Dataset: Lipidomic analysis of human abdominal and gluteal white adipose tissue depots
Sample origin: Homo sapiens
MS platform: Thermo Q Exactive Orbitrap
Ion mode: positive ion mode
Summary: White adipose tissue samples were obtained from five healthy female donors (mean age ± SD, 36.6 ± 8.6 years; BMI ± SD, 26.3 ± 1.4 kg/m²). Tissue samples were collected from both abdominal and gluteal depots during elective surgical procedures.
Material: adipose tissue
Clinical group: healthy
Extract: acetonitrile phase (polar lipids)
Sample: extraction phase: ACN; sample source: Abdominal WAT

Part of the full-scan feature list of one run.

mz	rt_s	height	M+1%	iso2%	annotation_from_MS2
316.212	46	1.8e8	-	-
599.391	46	4.3e7	34	8
300.199	46	2.8e7	-	-
555.365	46	2.2e7	33	7
272.186	46	2.1e7	-	-	C14H26NO4+
302.196	46	9.2e6	-	-
643.417	46	2.7e6	-	-
529.386	46	1.8e6	-	-
487.365	46	1.7e6	-	-
344.228	46	1.3e6	-	-
330.228	46	1.3e6	-	-
743.433	46	1.2e6	-	-
283.176	46	1.2e6	-	-
274.201	46	1.2e6	-	-
388.255	46	1.1e6	-	-
432.281	46	9.3e5	-	-
362.927	46	6.6e5	-	-
420.885	46	6.6e5	-	-
352.897	46	6.4e5	-	-
476.308	46	6.3e5	-	-
257.163	48	3.7e8	15	1
491.337	48	1.8e8	31	5
273.137	48	5.1e7	15	8
507.311	48	5.0e6	30	-
261.131	48	3.8e6	-	-
418.344	48	3.6e6	24	-
298.189	48	3.1e6	-	-
305.157	48	3.0e6	-	-
258.160	48	2.2e6	-	-
306.207	48	6.7e5	-	-	C18H28NO3+
469.355	51	1.1e7	34	6
430.244	51	1.9e6	23	-	C21H36NO8+
357.215	51	1.2e6	31	-
251.176	54	9.6e6	17	-	Lidocaine-N-Oxide, C14H22N2O2 [M+H]+
273.168	54	3.8e6	14	-
393.252	54	3.3e6	20	-
285.168	54	3.2e6	-	-
251.186	54	2.4e6	10	-
713.423	54	1.8e6	47	-
278.152	54	1.6e6	-	-
292.264	54	1.4e6	-	-	C19H34NO+
262.219	54	1.2e6	-	-
331.210	54	1.1e6	-	-
309.228	54	7.5e5	-	-	C15H33O6+
262.238	59	7.0e6	16	7
491.237	59	2.3e6	-	-
419.776	59	1.3e6	41	-
261.110	59	1.2e6	-	-
290.250	59	7.0e5	-	-
441.789	62	4.4e6	51	-
469.255	62	2.2e6	-	-
498.805	62	2.0e6	60	-
342.301	62	1.7e6	-	-	C20H40NO3+
362.759	62	1.2e6	42	-
279.094	62	1.0e6	-	-
514.313	62	9.9e5	-	-
434.781	62	9.5e5	51	-
453.260	62	8.2e5	-	-
882.570	62	7.8e5	47	16
327.008	64	2.4e6	-	-
322.238	64	1.9e6	19	-
317.136	64	1.2e6	-	-
318.192	64	8.0e5	-	-
356.316	64	6.5e5	-	-
460.270	67	7.3e7	29	5
415.212	67	5.9e7	26	4
432.239	67	4.1e7	26	4
454.292	67	2.5e7	27	4	C23H40N3O6+
274.274	67	1.9e7	18	-
459.247	67	9.7e6	28	-
482.323	67	8.4e6	26	-
381.203	67	6.4e6	19	-
437.194	67	5.6e6	24	-
475.221	67	5.0e6	26	6
486.266	67	4.9e6	30	-
325.140	67	4.7e6	16	-
453.168	67	4.2e6	-	-
384.773	67	4.0e6	46	-
286.144	67	3.4e6	18	-	Piperine, C17H19NO3 [M+H]+
446.254	67	3.4e6	-	-	C25H36NO6+
437.265	67	2.6e6	28	-
281.139	67	2.0e6	-	-	C15H21O5+
458.235	67	1.9e6	-	-
441.208	67	1.2e6	-	-
425.775	67	9.1e5	50	-
772.543	67	8.5e5	31	-
850.543	67	7.8e5	60	14
295.118	67	7.5e5	-	-
307.129	67	7.1e5	-	-
256.851	67	6.5e5	-	-
567.365	70	2.0e6	-	-
728.516	70	9.1e5	42	14
684.490	73	1.1e6	36	-
312.160	73	1.1e6	-	-
269.212	73	6.5e5	16	-
425.317	75	2.4e8	30	4	C27H41N2O2+
272.259	75	3.5e6	16	-	C16H34NO2+
290.269	75	3.0e6	18	-	C16H36NO3+
640.464	75	1.7e6	33	8
596.438	75	1.6e6	38	-
307.248	75	1.2e6	-	-	C16H35O5+
447.299	75	6.9e5	-	-
552.412	78	1.7e6	32	7
508.385	78	1.4e6	28	-
392.353	78	1.2e6	28	-
464.359	81	1.1e6	25	-
327.079	81	7.1e5	-	-
304.300	84	1.7e6	21	-	C21H38N [M]+
420.333	84	8.0e5	24	-
320.207	86	1.0e6	-	-
510.319	86	7.1e5	-	-
294.207	92	1.4e7	19	-	C17H28NO3+
322.238	92	9.2e6	20	-
277.181	92	1.6e6	-	-
365.137	92	1.3e6	20	-
388.213	92	9.4e5	-	-
267.196	97	7.3e5	16	-	C16H27O3+
358.202	100	6.8e6	23	-
313.144	100	5.7e6	20	-
335.126	100	5.5e6	21	-
351.100	100	3.4e6	19	-
616.178	100	1.5e6	39	8
256.300	102	8.3e5	-	-
288.254	102	7.3e5	-	-	Lauryl diethanolamide, C16H33NO3 [M+H]+
672.387	105	1.7e6	-	-
677.342	105	1.2e6	-	-
700.418	105	7.4e5	-	-
258.280	108	7.8e5	-	-
608.392	110	6.5e5	-	-
301.142	113	1.9e7	18	-
279.160	113	1.0e7	17	-	C16H23O4+
267.173	113	4.9e6	13	-	C12H28O4P+
324.218	113	3.8e6	21	-
317.116	113	2.3e6	-	-
291.254	113	7.0e5	17	-
399.252	116	2.0e6	21	-
778.450	132	8.3e5	46	-
678.481	134	8.8e5	38	10
634.454	137	1.7e6	38	7	Nonoxynol-9, C33H60O10 [M+NH4]+
424.343	137	1.1e6	29	-	C25H46NO4+
590.428	140	2.4e6	32	7
425.216	140	1.2e6	-	-
403.234	140	9.5e5	-	-
448.292	140	6.9e5	-	-
544.341	142	7.1e5	32	-	LPC 20:4, C28H50NO7P [M+H]+
546.402	145	2.4e6	32	6	C29H56NO8+
502.375	148	2.9e6	30	-
368.280	148	1.0e6	-	-	C21H38NO4+
502.294	148	8.0e5	27	-
520.341	150	2.4e6	29	5	LPC 18:2, C26H50NO7P [M+H]+
326.379	150	1.8e6	24	-
688.522	150	8.0e5	39	10
423.302	153	3.0e6	30	-
458.349	153	2.6e6	27	-
644.496	153	1.1e6	36	8
398.234	156	3.4e6	25	-
414.322	156	1.9e6	25	-	C23H44NO5+
330.337	158	5.5e6	21	-	C20H44NO2+
600.470	158	1.6e6	33	-
284.332	158	8.7e5	-	-
410.291	158	8.3e5	24	-
730.465	158	6.4e5	48	-
398.327	161	1.8e6	25	-
556.443	161	1.7e6	30	7
370.296	161	1.0e6	26	-	C21H40NO4+
343.204	161	9.8e5	-	-	C18H32O4P+
396.312	161	8.8e5	29	-
512.417	166	2.0e6	28	-	C26H58NO8+
746.460	169	7.0e6	44	11
751.416	169	4.3e6	46	-
774.491	169	1.9e6	49	-
448.416	169	9.0e5	32	-
468.391	172	2.4e6	27	-
767.388	172	1.3e6	45	-
286.311	172	7.4e5	-	-
251.047	174	6.7e5	17	-
730.465	177	2.1e7	45	11	C40H64N3O9+
735.420	177	1.0e7	45	11
758.496	177	5.7e6	46	12
424.364	177	4.3e6	21	-
400.343	177	3.8e6	23	-	C23H46NO4+
751.393	180	5.3e6	46	15
402.359	180	8.2e5	29	-
746.564	180	7.4e5	43	13
702.538	182	1.1e6	41	10
426.359	185	5.2e6	27	3	C25H48NO4+
658.512	188	1.6e6	37	9	C33H72NO11+
530.349	190	2.1e7	34	7	C31H48NO6+
502.318	190	1.7e7	32	6	C29H44NO6+
485.291	190	1.0e7	32	6	C29H41O6+
507.273	190	3.1e6	31	-
556.345	190	2.7e6	34	-
523.247	190	2.4e6	31	-
614.485	190	2.3e6	33	9
516.333	190	1.3e6	-	-	C30H46NO6+
528.314	190	1.3e6	-	-
555.349	190	6.6e5	-	-
496.341	196	1.9e7	26	5	LPC 16:0, C24H50NO7P [M+H]+
383.205	196	6.5e6	19	3
336.327	196	3.2e6	23	-	C22H42NO+
570.459	196	2.7e6	34	7	C29H64NO9+
376.319	196	2.2e6	-	-
399.395	196	1.5e6	-	-
380.338	196	1.1e6	-	-
399.179	196	9.1e5	22	-
518.323	196	6.8e5	25	-	LPC 16:0, C24H50NO7P [M+Na]+
529.400	201	3.2e7	29	5
526.432	201	3.2e6	28	-
374.303	201	3.2e6	23	-
528.394	201	2.0e6	-	-
551.382	201	1.2e6	30	-
319.285	201	9.1e5	-	-	Triethylene Glycol Monododecyl Ether, C18H38O4 [M+H]+
336.311	201	7.6e5	-	-
430.390	201	7.0e5	-	-	C25H52NO4+
352.321	204	1.3e7	24	-	C22H42NO2+
717.409	204	9.1e6	48	-
740.484	204	4.8e6	47	-
482.406	204	4.6e6	27	6
522.356	204	3.3e6	29	-	LPC 18:1, C26H52NO7P [M+H]+
733.382	204	3.1e6	48	-
397.379	204	2.9e6	27	-
454.293	204	8.0e5	-	-
714.470	207	1.2e9	45	11
719.424	207	1.5e8	45	12
742.500	207	1.3e8	45	13
712.454	207	2.8e7	44	-
473.193	207	1.8e7	29	3
307.129	207	1.4e7	16	-
529.255	207	8.2e6	29	-
585.318	207	5.6e6	50	-
259.169	207	3.4e6	22	-
378.250	207	1.3e6	-	-
325.140	207	1.1e6	-	-
787.411	207	1.1e6	-	-
755.495	207	9.6e5	-	-
363.191	207	9.2e5	-	-
741.403	207	8.8e5	62	-
777.385	207	7.0e5	-	-
804.402	207	6.5e5	-	-
735.398	209	5.5e7	47	16
728.484	209	1.0e7	44	9
487.353	209	1.3e6	30	-
275.258	209	9.6e5	-	-
756.519	209	8.1e5	-	-
719.371	209	7.9e5	-	-
742.431	209	7.0e5	-	-
438.380	212	7.2e6	26	6
674.464	212	2.2e6	41	-
407.285	212	8.4e5	18	-
730.464	215	2.5e6	43	-
654.333	215	1.0e6	37	-
758.495	215	8.9e5	39	-
394.354	217	2.0e6	19	-	C21H48NO5+
315.254	217	8.1e5	-	-	Dibutyl sebacate, C18H34O4 [M+H]+
672.527	217	6.4e5	-	-
309.327	220	1.5e6	20	-
628.501	223	9.3e5	37	-
485.361	225	1.1e7	32	6
427.358	225	6.5e6	32	-
508.437	225	2.9e6	35	-
445.369	225	2.6e6	32	-	C29H49O3+
480.346	225	2.0e6	28	-	C24H51NO6P+
430.390	225	2.0e6	26	-	C25H52NO4+
501.335	225	1.2e6	33	-
464.386	225	7.7e5	-	-
463.379	225	7.3e5	-	-
584.475	228	1.4e6	35	8
440.411	231	7.4e6	31	4	C27H54NO3+
734.391	231	8.2e5	-	-
710.439	231	7.9e5	-	-
358.369	233	4.3e6	23	3	C22H48NO2+
540.448	233	1.7e6	29	6
482.362	233	8.1e5	25	-	C24H53NO6P+
466.427	236	1.2e6	-	-	C29H56NO3+
438.299	236	1.1e6	-	-	C21H45NO6P+
404.302	239	1.6e7	23	-
409.257	239	7.4e6	23	-
432.333	239	5.8e6	26	-
271.191	239	3.3e6	-	-	C15H27O4+
425.231	239	2.9e6	-	-
496.422	239	2.4e6	29	5
452.396	244	4.1e6	27	-
515.291	247	2.8e6	26	-
744.445	247	1.4e6	50	-
314.342	247	7.4e5	-	-
259.170	247	6.5e5	19	-
383.205	249	5.4e6	20	-
428.375	252	2.2e6	25	-
300.291	252	2.2e6	18	-	Palmitoylethanolamide, C18H37NO2 [M+H]+
408.370	252	1.3e6	27	-
749.401	252	1.1e6	46	-
430.391	255	1.7e6	27	-	C25H52NO4+
554.178	260	1.3e6	46	-
615.454	263	3.4e6	44	9
515.291	265	3.7e6	26	-
406.281	265	3.6e6	-	-	C20H40NO7+
532.318	265	9.0e5	-	-
728.486	273	7.4e5	-	-
524.373	276	1.2e7	28	5	LPC 18:0, C26H54NO7P [M+H]+
423.288	279	6.8e5	-	-
692.310	281	2.6e6	33	-
697.266	281	9.0e5	-	-
482.326	284	9.3e5	-	-
449.304	292	9.8e5	38	-
738.389	292	6.7e5	-	-
362.299	297	1.6e6	52	-
902.397	297	1.1e6	-	-
723.590	297	8.4e5	47	-
802.523	300	1.6e6	-	-
807.478	300	1.5e6	49	-
823.453	300	7.6e5	-	-
340.285	303	2.4e6	39	-
679.564	303	7.0e5	45	-
725.522	311	6.4e5	89	-
692.310	313	1.5e6	32	-
703.510	313	9.4e5	69	-
468.442	316	2.2e6	32	-
681.496	316	1.2e6	76	-
466.331	316	8.6e5	-	-	C23H48NO6P [M+H]+
659.483	319	1.6e6	64	-
637.470	321	1.8e6	62	-
628.196	321	1.6e6	55	35
615.959	324	1.4e6	13	-
918.622	326	3.6e7	60	20
923.577	326	2.0e7	59	19
939.551	326	9.1e6	63	25
946.653	326	7.7e6	63	21
284.295	326	1.7e6	17	-
932.638	326	8.7e5	-	-
677.345	326	8.5e5	-	-
593.444	329	1.9e6	73	-
571.431	332	2.0e6	66	-
463.319	332	1.8e6	31	-
328.322	332	1.4e6	-	-
423.327	332	8.9e5	-	-	C29H43O2+
429.241	334	4.1e6	27	5
549.417	334	1.8e6	62	-
413.267	337	2.0e7	26	4
436.343	337	1.4e7	27	4	C26H46NO4+
540.428	337	3.1e6	37	-	C31H58NO6+
803.545	337	7.9e5	49	-
422.327	337	7.4e5	-	-	C25H44NO4+
391.285	340	2.8e7	27	-
527.404	340	1.4e6	63	-
279.160	340	1.3e6	20	-	C16H23O4+
361.223	342	4.8e6	19	3	Tributyl citrate, C18H32O7 [M+H]+
746.460	342	4.6e6	46	12
790.561	342	2.3e6	50	13	C42H81NO10P+
788.545	342	1.5e6	47	-
476.330	342	1.2e6	31	-
812.543	342	8.5e5	-	-	C42H80NNaO10P+
459.303	342	8.3e5	29	-
288.923	342	6.5e5	-	-
751.416	345	2.3e6	45	12
510.453	345	1.3e6	-	-
505.391	345	1.2e6	50	-
554.480	345	9.2e5	42	-
371.316	348	1.2e7	23	3	Di(2-ethylhexyl) adipate, C22H42O4 [M+H]+
393.299	348	7.9e6	25	3
416.374	348	5.4e6	24	-
388.343	348	1.6e6	25	-	C22H42O4 [M+NH4]+
774.492	348	9.7e5	45	13
409.272	348	8.4e5	17	-
483.378	348	7.9e5	58	-
451.319	353	6.5e7	26	4
473.301	353	3.1e7	25	4
496.377	353	2.4e7	28	5
489.275	353	2.7e6	27	-
482.362	353	2.0e6	-	-
499.297	353	1.6e6	-	-
522.374	353	1.4e6	27	-
477.316	353	1.0e6	-	-
468.346	353	7.1e5	-	-
504.362	361	1.0e6	-	-
934.643	366	1.7e6	61	-
955.572	366	8.2e5	-	-
368.426	372	4.0e6	26	3
702.216	374	1.4e6	64	46
354.301	380	1.0e6	49	-
376.315	380	7.4e5	49	-
441.299	382	2.1e6	28	4
464.375	385	1.0e6	33	5
713.462	390	5.4e6	47	-
718.418	390	3.3e6	51	-
419.317	390	2.3e6	29	4
734.392	390	1.6e6	49	16
712.454	390	1.5e6	-	-
696.436	390	1.5e6	39	9
741.494	390	1.3e6	55	-
716.402	390	7.8e5	63	-
409.311	390	7.7e5	-	-	C28H41O2+
711.447	390	6.3e5	-	-
259.170	393	3.6e6	20	-
639.366	393	1.2e6	47	-
695.428	393	9.2e5	-	-
503.330	396	2.3e6	32	-
548.388	396	1.0e6	-	-
772.549	398	9.7e5	44	-
923.578	404	1.4e6	49	-
918.623	404	1.1e6	65	-
